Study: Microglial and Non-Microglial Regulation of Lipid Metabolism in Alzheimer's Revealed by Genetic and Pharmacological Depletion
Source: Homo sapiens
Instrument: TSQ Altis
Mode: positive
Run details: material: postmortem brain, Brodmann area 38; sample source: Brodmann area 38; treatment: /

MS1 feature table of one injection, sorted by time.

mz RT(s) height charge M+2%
500.3 2 2.8e5 - -
663.1 4 2.5e5 - -
592.1 5 2.3e5 - -
559.6 8 2.3e5 - -
716.9 8 2.1e5 - -
596.8 11 2.2e5 - -
686.2 12 4.5e5 - -
589.4 12 3.7e5 - -
575.7 14 2.8e5 - -
651.0 16 2.3e5 - -
728.5 19 4.0e5 - -
899.7 19 2.8e5 - -
641.0 19 2.3e5 - -
711.9 20 2.2e5 - -
516.0 21 2.3e5 - -
512.5 23 3.3e5 - -
644.3 23 2.7e5 - -
601.5 24 5.0e5 - -
669.1 24 2.9e5 - -
678.9 24 2.7e5 - -
642.0 24 2.5e5 - -
558.3 25 3.8e5 - -
557.3 25 3.7e5 - -
657.7 25 3.4e5 - -
519.5 25 3.1e5 - -
568.1 25 3.0e5 - -
591.4 25 2.8e5 - -
504.9 25 2.7e5 - -
554.4 25 2.6e5 - -
590.5 25 2.6e5 - -
612.4 25 2.5e5 - -
582.6 25 2.4e5 - -
719.2 25 2.4e5 - -
665.2 25 2.2e5 - -
517.8 25 2.1e5 - -
896.6 25 2.1e5 - -
659.1 25 2.1e5 - -
578.5 26 6.3e5 - -
605.5 26 5.6e5 - -
599.1 26 3.8e5 - -
555.8 26 3.7e5 - -
657.4 26 3.6e5 - -
556.7 26 3.5e5 - -
522.8 26 3.2e5 - -
514.0 26 3.2e5 - -
534.9 26 3.1e5 - -
654.3 26 2.8e5 - -
540.2 26 2.7e5 - -
595.2 26 2.6e5 - -
649.6 26 2.4e5 - -
586.1 26 2.1e5 - -
577.4 27 1.0e6 - -
531.7 27 2.9e5 - -
526.9 27 2.9e5 - -
717.2 27 2.6e5 - -
520.5 27 2.6e5 - -
692.0 27 2.5e5 - -
609.2 27 2.3e5 - -
561.1 27 2.2e5 - -
573.3 28 4.1e5 - -
518.8 28 3.3e5 - -
554.8 28 3.0e5 - -
511.5 28 2.7e5 - -
543.4 28 2.2e5 - -
870.2 28 2.1e5 - -
625.7 28 2.0e5 - -
551.3 29 6.3e5 1 -
603.8 29 3.1e5 - -
529.9 29 2.5e5 - -
537.7 29 2.4e5 - -
635.2 29 2.1e5 - -
585.1 29 2.1e5 - -
507.6 29 2.1e5 - -
506.6 30 3.2e5 - -
525.4 30 2.8e5 - -
561.9 30 2.8e5 - -
670.3 30 2.1e5 - -
568.3 30 2.1e5 - -
583.6 30 2.1e5 - -
517.3 31 2.6e5 - -
543.0 31 2.4e5 - -
512.8 32 2.2e5 - -
553.1 33 2.4e5 - -
548.9 35 2.4e5 - -
579.5 38 6.5e5 - -
580.5 38 5.2e5 - -
575.1 38 5.1e5 - -
582.1 38 4.4e5 - -
576.8 38 4.3e5 - -
581.3 38 3.5e5 - -
576.5 38 3.3e5 - -
595.4 38 2.7e5 - -
596.9 38 2.6e5 - -
609.0 38 2.6e5 - -
614.3 38 2.5e5 - -
644.8 38 2.3e5 - -
610.6 38 2.2e5 - -
641.7 38 2.2e5 - -
802.9 38 2.2e5 - -
615.6 39 2.4e5 - -
598.7 39 2.4e5 - -
558.9 40 3.4e5 - -
848.9 40 2.4e5 - -
560.7 40 2.4e5 - -
771.1 40 2.2e5 - -
651.1 40 2.1e5 - -
535.5 41 2.3e5 - -
708.6 41 2.2e5 - -
528.4 42 2.5e5 - -
558.4 43 2.8e5 - -
557.5 43 2.2e5 - -
579.1 44 2.2e5 - -
556.8 45 3.5e5 - -
657.3 45 2.4e5 - -
698.7 45 2.3e5 - -
589.6 46 3.0e5 - -
529.4 46 2.6e5 - -
820.4 46 2.2e5 - -
649.1 46 2.1e5 - -
575.9 47 2.7e5 - -
570.4 47 2.4e5 - -
578.5 47 2.4e5 - -
555.5 48 2.3e5 - -
634.3 48 2.1e5 - -
574.9 49 3.6e5 - -
609.3 50 4.7e5 - -
557.9 50 2.4e5 - -
711.0 50 2.2e5 - -
735.3 51 3.6e5 - -
746.3 51 3.3e5 - -
571.5 51 3.2e5 - -
701.6 51 2.9e5 - -
565.5 51 2.7e5 - -
547.7 51 2.3e5 - -
720.1 52 2.3e5 - -
566.6 52 2.1e5 - -
718.3 52 2.1e5 - -
659.6 53 2.3e5 - -
640.3 53 2.2e5 - -
641.6 53 2.2e5 - -
908.6 54 5.0e5 1 -
600.3 54 2.6e5 - -
700.1 54 2.4e5 - -
868.6 54 2.1e5 - -
869.5 54 2.1e5 - -
569.4 54 2.1e5 - -
708.8 55 2.7e5 - -
601.2 55 2.6e5 - -
598.8 55 2.5e5 - -
617.2 55 2.5e5 - -
589.2 55 2.2e5 - -
642.6 55 2.2e5 - -
595.9 56 2.8e5 - -
643.6 56 2.8e5 - -
532.5 57 2.6e5 - -
648.6 57 2.2e5 - -
684.8 57 2.1e5 - -
562.5 58 2.9e5 - -
613.6 58 2.7e5 - -
587.6 58 2.5e5 - -
612.7 58 2.5e5 - -
639.9 58 2.5e5 - -
732.2 59 2.4e5 - -
636.2 59 2.3e5 - -
947.9 60 7.0e5 - -
747.1 60 3.0e5 - -
621.5 60 2.7e5 - -
649.5 60 2.2e5 - -
756.6 301 5.3e5 - -
773.6 301 3.6e5 - -
778.2 301 3.4e5 - -
610.8 301 3.0e5 - -
835.1 301 2.9e5 - -
616.6 301 2.8e5 - -
606.3 301 2.7e5 - -
652.1 301 2.5e5 - -
632.0 301 2.5e5 - -
895.8 301 2.3e5 1 -
616.1 301 2.2e5 - -
608.8 301 2.2e5 - -
671.2 301 2.1e5 - -
924.6 301 2.1e5 1 -
779.7 302 4.5e5 - -
772.6 302 3.6e5 1 -
673.8 302 3.0e5 - -
820.0 302 2.7e5 - -
661.3 302 2.6e5 - -
609.8 302 2.5e5 - -
961.6 302 2.5e5 - -
853.9 302 2.3e5 1 -
718.0 302 2.3e5 - -
719.0 302 2.3e5 - -
607.9 302 2.3e5 - -
623.3 302 2.2e5 - -
714.7 302 2.2e5 - -
603.8 302 2.2e5 - -
912.9 302 2.1e5 - -
845.0 302 2.1e5 - -
827.2 302 2.1e5 - -
692.1 303 3.7e5 - -
686.2 303 2.6e5 - -
669.9 303 2.5e5 - -
902.5 303 2.3e5 1 -
619.9 303 2.2e5 - -
635.6 303 2.1e5 - -
857.1 303 2.1e5 - -
742.8 304 4.0e5 - -
806.8 304 3.9e5 - -
600.5 304 2.6e5 - -
810.9 304 2.6e5 - -
628.7 304 2.2e5 - -
688.0 304 2.2e5 - -
892.9 304 2.1e5 - -
830.2 305 3.3e5 - -
617.7 305 2.5e5 - -
650.5 305 2.3e5 - -
838.3 305 2.2e5 - -
829.3 305 2.2e5 - -
913.9 305 3.1e5 - -
645.3 306 2.8e5 - -
678.2 306 2.4e5 - -
744.9 306 2.4e5 - -
752.9 307 4.3e5 - -
748.0 307 2.9e5 - -
749.6 307 2.9e5 - -
622.4 307 2.7e5 - -
730.2 307 2.4e5 - -
945.0 307 2.3e5 - -
677.1 307 2.3e5 - -
864.5 307 2.1e5 - -
970.0 307 2.1e5 - -
778.5 308 4.7e5 - -
822.2 308 2.2e5 - -
671.8 309 2.5e5 - -
624.5 309 2.4e5 - -
626.7 309 2.3e5 - -
613.2 309 2.3e5 - -
627.4 309 2.5e5 - -
996.6 309 2.0e5 - -
726.6 310 3.0e5 - -
708.1 310 2.6e5 - -
664.6 310 2.4e5 - -
861.3 310 2.3e5 - -
654.1 310 2.2e5 - -
720.9 310 2.1e5 - -
869.9 310 2.1e5 - -
662.6 311 2.4e5 - -
772.2 311 2.3e5 - -
667.5 311 2.2e5 - -
900.9 311 2.1e5 - -
706.7 311 2.0e5 - -
858.6 312 3.2e5 - -
859.6 312 2.8e5 - -
614.0 312 2.1e5 - -
689.1 313 2.7e5 - -
638.4 313 2.3e5 - -
899.9 313 2.2e5 - -
715.1 313 2.1e5 - -
898.2 313 2.1e5 - -
872.8 313 2.1e5 - -
711.3 313 4.0e5 - -
625.5 313 2.9e5 - -
663.8 313 2.3e5 - -
903.5 313 2.2e5 - -
703.2 314 2.5e5 - -
669.1 314 2.2e5 - -
825.0 314 2.0e5 - -
675.0 315 3.0e5 - -
830.9 315 3.0e5 - -
904.7 315 2.9e5 - -
732.1 315 2.8e5 - -
630.4 315 2.6e5 - -
829.3 315 2.3e5 - -
927.5 315 2.2e5 - -
659.9 315 2.2e5 - -
658.3 315 2.1e5 - -
775.7 316 4.6e5 - -
636.9 316 3.4e5 - -
709.8 316 2.8e5 - -
720.1 316 2.8e5 - -
666.9 316 2.5e5 1 -
677.7 316 2.5e5 - -
626.0 316 2.2e5 - -
875.5 316 2.2e5 - -
635.1 316 2.1e5 - -
651.4 317 4.1e5 - -
930.1 317 3.5e5 1 -
834.9 317 3.2e5 - -
606.0 317 2.5e5 - -
897.5 317 2.5e5 - -
644.9 317 2.3e5 - -
649.2 317 2.3e5 - -
856.2 317 2.1e5 - -
881.5 317 2.1e5 - -
642.1 317 5.0e5 - -
645.3 317 4.2e5 1 -
642.9 317 3.8e5 - -
640.4 317 3.5e5 - -
639.2 317 3.4e5 - -
641.3 317 3.3e5 - -
643.8 317 3.3e5 - -
703.7 317 2.9e5 - -
639.5 317 2.9e5 - -
629.5 317 2.7e5 - -
931.9 317 2.1e5 - -
857.5 318 2.6e5 - -
621.0 319 3.1e5 - -
614.6 319 2.3e5 - -
729.0 319 2.2e5 - -
648.3 319 2.2e5 - -
880.2 319 2.0e5 - -
801.8 320 3.4e5 - -
824.2 320 2.9e5 - -
888.6 320 2.1e5 - -
624.3 320 2.1e5 - -
777.9 321 3.8e5 - -
633.7 321 2.6e5 - -
650.7 321 2.5e5 - -
671.2 321 2.5e5 - -
621.7 321 2.1e5 - -
675.1 321 2.9e5 - -
773.8 321 2.9e5 - -
744.1 321 2.5e5 - -
745.7 321 2.4e5 - -
882.1 321 2.1e5 - -
704.5 322 2.8e5 - -
670.4 322 2.4e5 - -
916.3 322 2.3e5 - -
710.4 323 3.9e5 - -
709.4 323 2.8e5 - -
733.1 323 2.8e5 - -
605.4 323 2.4e5 - -
631.9 323 2.4e5 - -
643.4 323 2.3e5 - -
617.0 323 2.2e5 - -
867.3 323 2.1e5 - -
779.7 324 5.1e5 - -
674.7 324 3.4e5 - -
607.3 324 2.6e5 - -
648.8 324 2.4e5 - -
707.6 324 2.4e5 - -
865.7 324 2.4e5 - -
902.7 324 2.2e5 - -
657.2 324 2.2e5 - -
726.8 325 2.5e5 - -
684.8 325 2.4e5 - -
708.2 325 2.4e5 - -
909.6 325 2.3e5 - -
895.6 325 2.1e5 - -
609.1 325 2.6e5 - -
691.1 325 2.6e5 - -
697.7 325 2.5e5 - -
677.0 325 2.4e5 - -
623.1 325 2.4e5 - -
884.5 325 2.3e5 - -
664.2 325 2.2e5 - -
752.3 326 5.1e5 - -
779.4 326 4.7e5 - -
631.3 326 3.0e5 - -
625.0 326 2.4e5 - -
621.4 327 2.7e5 - -
663.1 327 2.4e5 - -
928.0 327 2.1e5 - -
844.2 328 2.9e5 - -
905.6 328 2.5e5 - -
894.6 328 2.5e5 - -
620.3 328 2.3e5 - -
916.6 328 2.2e5 - -
651.9 329 2.5e5 - -
847.0 329 2.4e5 - -
702.6 329 2.2e5 - -
872.5 329 2.2e5 - -
603.1 329 2.2e5 - -
636.5 329 2.1e5 - -
966.1 329 2.1e5 - -
709.0 329 3.2e5 - -
822.4 329 3.0e5 - -
662.6 329 2.4e5 - -
638.6 329 2.3e5 - -
716.3 329 2.3e5 - -
623.5 329 2.1e5 - -
703.9 330 3.0e5 - -
719.2 330 2.7e5 - -
688.6 330 2.7e5 - -
634.7 330 2.6e5 - -
916.0 330 2.2e5 - -
935.4 330 2.1e5 - -
734.6 331 5.6e5 - -
714.4 331 3.0e5 - -
667.3 331 2.1e5 - -
670.8 332 2.6e5 - -
634.2 332 2.3e5 - -
883.3 332 2.3e5 - -
746.6 333 6.2e5 - -
748.6 333 5.6e5 - -
750.2 333 4.2e5 - -
748.1 333 4.0e5 - -
745.6 333 2.7e5 - -
826.1 333 2.5e5 - -
655.4 333 2.3e5 - -
